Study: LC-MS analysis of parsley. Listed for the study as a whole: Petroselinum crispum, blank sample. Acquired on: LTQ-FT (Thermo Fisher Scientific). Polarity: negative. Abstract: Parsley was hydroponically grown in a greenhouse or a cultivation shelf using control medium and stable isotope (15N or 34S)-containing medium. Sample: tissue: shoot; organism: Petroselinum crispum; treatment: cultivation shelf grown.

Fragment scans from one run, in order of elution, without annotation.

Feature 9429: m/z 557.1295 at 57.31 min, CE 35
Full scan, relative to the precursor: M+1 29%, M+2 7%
#m/z;INTENSITY [%]
513.2290;100
471.3018;3
349.1990;2

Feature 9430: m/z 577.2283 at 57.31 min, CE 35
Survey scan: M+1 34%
#m/z;INTENSITY [%]
559.2609;100
517.2578;78
174.9161;41
459.3425;34
405.2377;30
533.3436;29
337.2982;24
172.9445;19
531.4026;18
423.4620;15
563.2025;11
245.9293;8
515.5925;8
558.3150;8
385.0360;7
300.2144;7
379.2655;6
497.3817;6
401.1701;5
305.3312;5
429.2338;5
460.1289;4

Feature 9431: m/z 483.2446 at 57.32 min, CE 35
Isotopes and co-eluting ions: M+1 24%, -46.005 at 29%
#m/z;INTENSITY [%]
437.2614;100

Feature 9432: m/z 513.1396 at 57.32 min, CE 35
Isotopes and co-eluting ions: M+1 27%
#m/z;INTENSITY [%]
349.1439;100
163.0504;41
469.2771;32
325.2761;8
411.1517;4
367.1620;3
186.9049;3

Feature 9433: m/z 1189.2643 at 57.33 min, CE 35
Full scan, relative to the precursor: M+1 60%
#m/z;INTENSITY [%]
1145.2939;100
1144.3440;32
1102.6699;11
1000.3768;10
1067.3002;9
918.3807;8
647.0750;7
1150.0322;6
1046.5347;6
673.5833;6
630.3295;5
1170.6891;3
1166.3162;3
633.3035;2
1058.7356;2

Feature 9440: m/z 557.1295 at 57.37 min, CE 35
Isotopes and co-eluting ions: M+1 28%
#m/z;INTENSITY [%]
513.1802;100
471.1201;2
349.2314;2

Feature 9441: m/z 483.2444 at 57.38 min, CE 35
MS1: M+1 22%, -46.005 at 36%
#m/z;INTENSITY [%]
437.3065;100

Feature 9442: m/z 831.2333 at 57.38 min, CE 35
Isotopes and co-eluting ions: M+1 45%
#m/z;INTENSITY [%]
787.3162;100
786.6052;13
808.7254;3
813.4506;2
655.5536;2

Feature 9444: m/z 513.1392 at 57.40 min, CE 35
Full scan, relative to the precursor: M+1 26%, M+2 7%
#m/z;INTENSITY [%]
349.2064;100
163.0086;48
469.2361;41
325.1475;9
495.2756;6
186.9981;3
309.0001;2

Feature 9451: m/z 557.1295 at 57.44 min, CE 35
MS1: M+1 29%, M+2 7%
#m/z;INTENSITY [%]
513.1522;100
471.2736;3

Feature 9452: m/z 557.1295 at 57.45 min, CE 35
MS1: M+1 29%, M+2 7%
#m/z;INTENSITY [%]
514.1783;100
513.1949;56
472.2833;3
471.2318;2

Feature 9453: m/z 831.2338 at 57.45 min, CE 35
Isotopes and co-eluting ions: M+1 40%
#m/z;INTENSITY [%]
787.3346;100
786.3997;7
655.5977;3

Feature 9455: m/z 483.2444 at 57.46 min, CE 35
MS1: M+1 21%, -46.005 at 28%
#m/z;INTENSITY [%]
437.2887;100

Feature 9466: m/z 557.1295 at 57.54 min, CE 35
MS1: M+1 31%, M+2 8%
#m/z;INTENSITY [%]
514.1824;100
513.2060;37
472.3401;3

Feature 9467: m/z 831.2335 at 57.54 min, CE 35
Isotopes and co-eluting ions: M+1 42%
#m/z;INTENSITY [%]
787.2101;100
655.4996;5
813.3815;3
637.5530;2

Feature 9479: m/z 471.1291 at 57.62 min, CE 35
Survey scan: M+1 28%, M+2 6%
#m/z;INTENSITY [%]
307.1559;100
325.1070;76
162.9675;69
427.2428;26
144.9945;6
425.2213;3

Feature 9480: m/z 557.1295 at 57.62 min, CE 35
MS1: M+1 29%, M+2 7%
#m/z;INTENSITY [%]
514.2001;100
513.3779;31
472.2958;3

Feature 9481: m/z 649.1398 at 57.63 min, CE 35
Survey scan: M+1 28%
#m/z;INTENSITY [%]
605.2779;100
272.1417;55
631.2909;23
375.2802;21
457.3373;17
604.3509;16
254.0989;16
273.1570;15
630.3458;15
547.1260;10
439.2800;10
546.2753;9
589.3394;9
587.3235;7
602.7912;6
316.3187;5
306.1684;5
469.5664;4
515.0463;4
455.4116;4
634.0299;4
408.1569;4

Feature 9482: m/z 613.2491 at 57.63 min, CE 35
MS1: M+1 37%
#m/z;INTENSITY [%]
595.2293;100
569.2829;95
577.3527;73
604.1507;54
450.3811;28
541.3492;28
446.1863;28
373.2213;27
465.5638;26
551.4006;24
451.2715;23
224.8727;21
571.3065;21
537.2644;20
437.3666;19
522.9721;17
334.9731;17
383.2943;16
348.9319;14
581.2623;13
523.7272;12
533.8083;11

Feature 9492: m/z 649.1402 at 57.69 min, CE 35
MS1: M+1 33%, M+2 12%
#m/z;INTENSITY [%]
605.3804;100
604.7706;22
272.0027;17
375.3911;12
273.0932;11
631.3723;10
617.3206;10
587.3220;9
457.2523;7
484.2228;6
550.2424;6
609.2593;5
574.2217;5
630.6293;5
374.0786;5
547.4312;5
376.3209;5
555.3956;5
575.9489;5
482.0538;4
603.1914;4
505.3743;4

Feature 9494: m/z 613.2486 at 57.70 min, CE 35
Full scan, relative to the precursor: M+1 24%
#m/z;INTENSITY [%]
595.4230;100
569.4098;76
591.3364;73
527.3104;36
568.3958;36
540.9946;34
571.1732;31
339.2897;25
269.1336;24
373.3734;24
207.0967;22
509.3116;21
513.4974;20
551.5436;19
570.5267;19
201.1320;18
538.8431;18
405.7252;17
575.5069;15
253.0555;15
329.2416;14
579.5182;14

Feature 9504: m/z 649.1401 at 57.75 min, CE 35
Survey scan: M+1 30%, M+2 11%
#m/z;INTENSITY [%]
605.2485;100
631.2457;32
272.1816;18
457.2615;10
604.4028;9
617.2676;9
546.2399;6
569.3030;6
602.7184;5
610.8347;4
531.5241;4
563.2036;4
473.7509;3
630.5453;3
518.8359;3
253.1618;3
426.2906;3
603.5393;3
516.1424;3
417.3139;3
535.4772;3
475.6876;3

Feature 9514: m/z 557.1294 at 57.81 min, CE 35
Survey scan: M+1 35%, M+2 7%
#m/z;INTENSITY [%]
513.1517;100
471.3096;3

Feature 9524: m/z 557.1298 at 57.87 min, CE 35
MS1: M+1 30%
#m/z;INTENSITY [%]
513.1636;100
471.1844;2
535.2040;2

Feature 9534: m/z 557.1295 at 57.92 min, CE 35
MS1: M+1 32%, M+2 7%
#m/z;INTENSITY [%]
513.1758;100
471.1755;3
535.1413;2

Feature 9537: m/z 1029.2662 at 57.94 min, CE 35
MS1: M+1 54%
#m/z;INTENSITY [%]
985.1620;100
937.7318;20
1011.7927;17
824.5135;8
864.4395;7
881.5063;6
865.0917;6
721.2792;5
985.7659;4
556.3431;3

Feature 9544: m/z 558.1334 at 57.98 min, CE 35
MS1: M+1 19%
#m/z;INTENSITY [%]
514.1270;100
513.2139;14
535.6237;11
472.1375;3
470.2637;2

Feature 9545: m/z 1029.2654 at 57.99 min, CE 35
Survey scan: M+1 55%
#m/z;INTENSITY [%]
985.6072;100
984.8490;56
720.2623;21
734.2016;20
913.3948;13
463.2080;12
995.5016;9
587.4646;8
557.1531;8
780.5476;8
888.8142;7
824.5477;7
1011.4865;6
961.2675;5
825.9514;5

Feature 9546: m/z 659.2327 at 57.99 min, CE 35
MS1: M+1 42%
#m/z;INTENSITY [%]
627.2446;100
583.3146;85
541.3060;2
539.3824;2

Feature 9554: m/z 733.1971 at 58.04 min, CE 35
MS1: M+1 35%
#m/z;INTENSITY [%]
689.2645;100
599.2377;7
695.7372;6
587.3056;5
647.3889;5
714.5992;5
642.1542;5
653.4377;5
611.4114;4
563.4290;4
701.3171;4
715.2952;4
646.1789;3
597.4114;3
425.3425;3
589.3482;3
644.8188;2
687.6744;2
516.1033;2
697.3028;2

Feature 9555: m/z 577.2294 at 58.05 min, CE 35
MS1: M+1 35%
#m/z;INTENSITY [%]
559.3215;100
531.2842;59
517.1209;52
174.9691;12
214.8658;12
459.3764;10
401.1291;10
191.0925;9
173.0627;7
239.2840;7
497.2825;7
277.0942;6
515.4694;6
500.9766;5
192.8722;5
315.0857;5
371.4126;5
275.2014;5
383.3882;4
449.1819;4
425.7427;3
216.9651;3

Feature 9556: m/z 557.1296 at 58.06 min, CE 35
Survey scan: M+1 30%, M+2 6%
#m/z;INTENSITY [%]
514.2908;100
513.6050;63
535.6989;20
472.2781;3
511.2684;2

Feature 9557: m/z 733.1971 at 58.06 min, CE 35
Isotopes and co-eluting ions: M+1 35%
#m/z;INTENSITY [%]
690.3376;100
689.7225;33
716.3964;19
642.8023;15
563.7627;13
672.4708;13
355.3278;11
700.4689;10
702.6352;9
601.3745;9
556.1773;9
546.2832;8
629.3116;8
438.5217;8
717.9457;7
674.5190;7
600.2193;7
646.3425;7
698.5348;6
714.4059;6
312.3217;6
253.2610;5

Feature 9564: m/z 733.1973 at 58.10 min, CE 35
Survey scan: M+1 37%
#m/z;INTENSITY [%]
689.3819;100
688.7750;15
647.0456;2
563.3397;2
714.2873;2

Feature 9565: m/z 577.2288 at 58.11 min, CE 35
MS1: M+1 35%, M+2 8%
#m/z;INTENSITY [%]
559.3356;100
517.2465;41
531.4822;24
175.0598;11
401.2349;10
515.1507;10
214.9355;7
459.2889;7
541.3559;6
173.0754;6
268.1368;5
337.1452;5
497.2026;5
505.2923;4
274.9747;4
345.3478;2
540.3647;2
500.9798;2
235.1329;2
517.8748;2

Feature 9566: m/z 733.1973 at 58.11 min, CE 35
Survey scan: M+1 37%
#m/z;INTENSITY [%]
688.7495;100
690.3983;84
715.9655;56
689.5486;43
330.1741;36
648.3942;36
563.3779;34
697.8535;32
423.3662;31
560.4636;26
366.2205;21
593.4784;19
656.4731;19
614.9677;18
594.4453;17
566.3947;17
672.3776;16
364.2805;16
702.0749;14
312.0873;13
638.1275;13
307.3424;12

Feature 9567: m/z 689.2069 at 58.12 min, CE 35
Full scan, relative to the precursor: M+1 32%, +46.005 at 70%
#m/z;INTENSITY [%]
587.2814;100
605.3027;4

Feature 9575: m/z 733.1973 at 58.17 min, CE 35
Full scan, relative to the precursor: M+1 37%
#m/z;INTENSITY [%]
689.3078;100
714.7363;2
587.3436;2
687.6036;2

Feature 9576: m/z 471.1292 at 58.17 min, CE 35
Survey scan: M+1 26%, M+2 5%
#m/z;INTENSITY [%]
307.1174;100
325.1395;64
163.0916;61
427.2962;33
145.0395;4
289.2850;3

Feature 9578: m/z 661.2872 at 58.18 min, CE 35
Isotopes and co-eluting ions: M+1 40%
#m/z;INTENSITY [%]
629.3614;100
611.4347;11
643.4385;9
504.2739;8
601.3223;6
585.3590;4
569.3890;3

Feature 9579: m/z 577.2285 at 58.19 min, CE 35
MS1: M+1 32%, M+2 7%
#m/z;INTENSITY [%]
559.2360;100
517.3148;38
459.4575;12
175.0883;10
497.3160;8
337.3123;8
173.0911;8
401.3611;7
515.2315;7
531.6185;7
541.4412;7
239.2124;5
191.0459;5
215.0121;4
193.0162;4
471.3907;3
530.9835;3
319.2050;3
415.3873;3
335.2271;2
457.5033;2
439.2770;2

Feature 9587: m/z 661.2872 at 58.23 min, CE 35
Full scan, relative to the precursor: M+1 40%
#m/z;INTENSITY [%]
629.3515;100
611.4112;12
643.2581;9
504.2942;8
601.4160;6
585.3833;3
569.3508;3

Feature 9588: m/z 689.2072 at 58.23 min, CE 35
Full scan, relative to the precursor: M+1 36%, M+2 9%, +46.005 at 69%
#m/z;INTENSITY [%]
587.2408;100
605.3312;4

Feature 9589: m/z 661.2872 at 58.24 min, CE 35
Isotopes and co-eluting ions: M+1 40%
#m/z;INTENSITY [%]
630.3608;100
629.3823;93
612.3532;11
611.3460;10
643.3392;10
644.3206;9
601.3524;8
602.3897;7
504.3036;6
505.3569;6
586.3931;3
570.3932;3
569.3423;3
585.3676;2

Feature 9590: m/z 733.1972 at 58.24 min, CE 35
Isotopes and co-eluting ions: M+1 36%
#m/z;INTENSITY [%]
691.3363;100
660.6182;26
597.3738;24
702.9578;20
647.3364;20
614.2924;18
699.6534;17
689.5008;14
421.4810;14
713.7952;14
655.4683;14
683.1755;12
645.4946;12
239.0004;11
664.4290;11
464.8896;11
639.2966;10
716.7045;10
563.4705;9
571.2664;9
459.4564;9
426.4828;8

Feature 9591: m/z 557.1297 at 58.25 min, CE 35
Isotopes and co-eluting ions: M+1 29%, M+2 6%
#m/z;INTENSITY [%]
514.3215;100
513.6605;47
535.5333;20
540.5466;4
539.4909;4
350.3260;3
498.2795;3
472.3501;3
526.4715;2
418.1152;2
414.2903;2

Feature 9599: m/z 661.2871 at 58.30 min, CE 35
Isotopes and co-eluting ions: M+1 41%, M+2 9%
#m/z;INTENSITY [%]
629.3646;100
611.4158;12
643.2724;10
601.2492;8
504.2808;7
569.2880;4
585.3766;3

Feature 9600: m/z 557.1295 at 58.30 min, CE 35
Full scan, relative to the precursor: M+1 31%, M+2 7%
#m/z;INTENSITY [%]
513.1503;100
471.2285;4
349.0771;2

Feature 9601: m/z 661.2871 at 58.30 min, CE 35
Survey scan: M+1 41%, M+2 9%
#m/z;INTENSITY [%]
629.3761;100
630.3436;41
643.2977;12
611.3862;10
601.3968;7
504.3314;7
612.4949;5
644.2851;4
585.3646;3
569.3777;2
602.5106;2

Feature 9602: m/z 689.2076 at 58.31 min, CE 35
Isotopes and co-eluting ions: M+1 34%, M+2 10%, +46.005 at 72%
#m/z;INTENSITY [%]
587.2469;100
605.2108;5

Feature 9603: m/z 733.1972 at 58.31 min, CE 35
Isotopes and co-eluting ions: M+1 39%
#m/z;INTENSITY [%]
691.2621;100
717.2390;39
581.3090;24
699.6825;23
652.4943;22
716.2798;21
542.2914;17
621.1863;15
387.4046;15
503.3652;15
615.5039;14
598.2203;11
692.1856;11
574.6837;10
633.5099;10
549.1531;10
585.2115;10
639.0139;9
545.2210;8
429.2649;8
715.2438;8
693.3160;8

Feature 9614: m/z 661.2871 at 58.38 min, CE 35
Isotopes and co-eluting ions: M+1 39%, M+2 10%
#m/z;INTENSITY [%]
630.3585;100
629.3645;79
612.3690;12
644.4101;10
643.3085;9
611.3146;8
504.2911;6
505.2878;5
601.3514;5
602.4338;5
570.4026;3
586.5025;3
585.4086;3

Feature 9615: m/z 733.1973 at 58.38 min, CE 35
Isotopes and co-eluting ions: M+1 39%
#m/z;INTENSITY [%]
691.2153;100
647.4186;18
614.5447;15
601.2426;10
717.4612;10
659.5812;10
639.1478;10
653.5764;9
590.3883;8
559.4395;8
615.2599;8
688.9453;8
703.4544;7
673.2328;7
618.2333;7
583.4499;6
624.8855;6
565.1155;6
617.3714;6
716.5118;6
538.5443;5
667.3704;5

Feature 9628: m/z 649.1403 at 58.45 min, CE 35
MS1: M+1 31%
#m/z;INTENSITY [%]
605.5423;100
603.8638;89
604.8955;46
631.5279;44
617.4941;36
606.3555;28
630.4075;25
613.3972;23
399.9579;17
419.7172;17
586.3321;17
478.5217;12
305.2129;9
485.3569;9
286.1375;8
602.4568;7
511.4060;7
413.3009;7
383.0961;7
240.9348;6
401.2463;6
459.3663;6

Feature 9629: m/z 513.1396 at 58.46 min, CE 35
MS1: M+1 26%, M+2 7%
#m/z;INTENSITY [%]
349.1880;100
163.0965;49
469.2042;36
367.2191;25
409.2111;8
307.0976;3
289.0622;2
186.9135;2
145.0435;2
325.3104;2

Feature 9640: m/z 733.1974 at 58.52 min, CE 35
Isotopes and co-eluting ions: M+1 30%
#m/z;INTENSITY [%]
689.3345;100
687.1957;50
563.2834;31
714.3078;18
647.0579;17
548.2969;11
571.0526;11
715.4389;10
696.9902;10
299.2281;9
550.2753;9
553.6979;8
523.3985;8
392.2424;7
529.5911;7
613.4911;7
510.2628;7
667.0092;6
547.3607;6
583.7248;5
673.2788;5
702.8040;5

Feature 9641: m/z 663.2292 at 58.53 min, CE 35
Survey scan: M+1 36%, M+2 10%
#m/z;INTENSITY [%]
630.3844;100
619.3956;42
631.4490;41
644.3159;15
612.4429;13
629.7051;10
602.2546;9
645.2950;6
505.3031;6
272.1758;5
570.6221;4
586.3615;3
603.5815;2
613.4799;2

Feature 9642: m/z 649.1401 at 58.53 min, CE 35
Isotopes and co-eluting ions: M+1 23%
#m/z;INTENSITY [%]
605.3353;100
604.5530;39
631.4432;26
338.0257;15
545.2701;13
630.3254;11
433.2535;10
560.2439;9
613.3873;9
569.2413;7
573.3920;7
612.2999;7
321.1782;6
262.2424;6
541.7599;5
603.2885;5
499.2238;4
313.3504;4
547.4384;4
586.3027;4
562.9540;4
252.9831;4

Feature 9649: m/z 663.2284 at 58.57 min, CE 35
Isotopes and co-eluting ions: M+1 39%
#m/z;INTENSITY [%]
619.3407;100
630.3678;62
631.3875;38
645.3651;13
612.3851;10
547.3177;8
603.5927;7
644.4251;5
629.2017;5
505.1324;5
587.0452;4
601.6647;4
597.5490;4
654.8188;3
622.8292;3
602.4692;3
613.4525;3
545.4973;3
199.2277;2
569.4193;2
616.7814;2
568.4913;2

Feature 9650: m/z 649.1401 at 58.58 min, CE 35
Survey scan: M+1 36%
#m/z;INTENSITY [%]
605.2925;100
630.3461;41
631.2975;21
587.0860;15
307.9010;11
626.1974;9
321.1617;8
473.5396;8
547.4233;7
505.1604;7
543.4142;6
610.2499;6
341.2400;6
401.3912;6
517.2576;6
585.6277;6
192.2311;5
607.4506;5
239.2209;4
417.1875;4
613.3721;4
563.1860;3

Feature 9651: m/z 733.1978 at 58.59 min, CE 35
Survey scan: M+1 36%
#m/z;INTENSITY [%]
689.4243;100
687.2411;66
715.4622;52
711.9756;41
688.8192;39
563.2748;33
655.3748;20
647.3061;18
371.1232;17
702.0290;16
714.5184;16
643.3386;12
501.9404;12
330.2844;12
671.3070;12
710.8128;12
657.3953;11
690.8924;11
631.4274;11
660.3511;11
627.3691;10
684.1047;8

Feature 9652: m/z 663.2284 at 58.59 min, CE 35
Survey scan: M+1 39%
#m/z;INTENSITY [%]
620.3943;100
520.2481;23
631.3265;16
646.6148;12
645.7669;10
619.0630;9
272.0281;8
617.8875;7
632.3397;5
386.3377;5
271.2799;4
332.9924;4
583.9686;4
471.2355;4
578.0824;3
587.8470;3
390.3738;3
548.3173;3
590.1900;3
362.2861;3
306.1996;3
576.3041;2

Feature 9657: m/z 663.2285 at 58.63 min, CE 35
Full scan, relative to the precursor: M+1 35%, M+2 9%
#m/z;INTENSITY [%]
619.4435;100
630.3080;40
631.3007;16
645.4453;8
613.2774;5
602.5414;5
612.3948;4
644.3229;4
547.2226;4
505.2722;2
272.0657;2
627.3227;2
603.3272;2
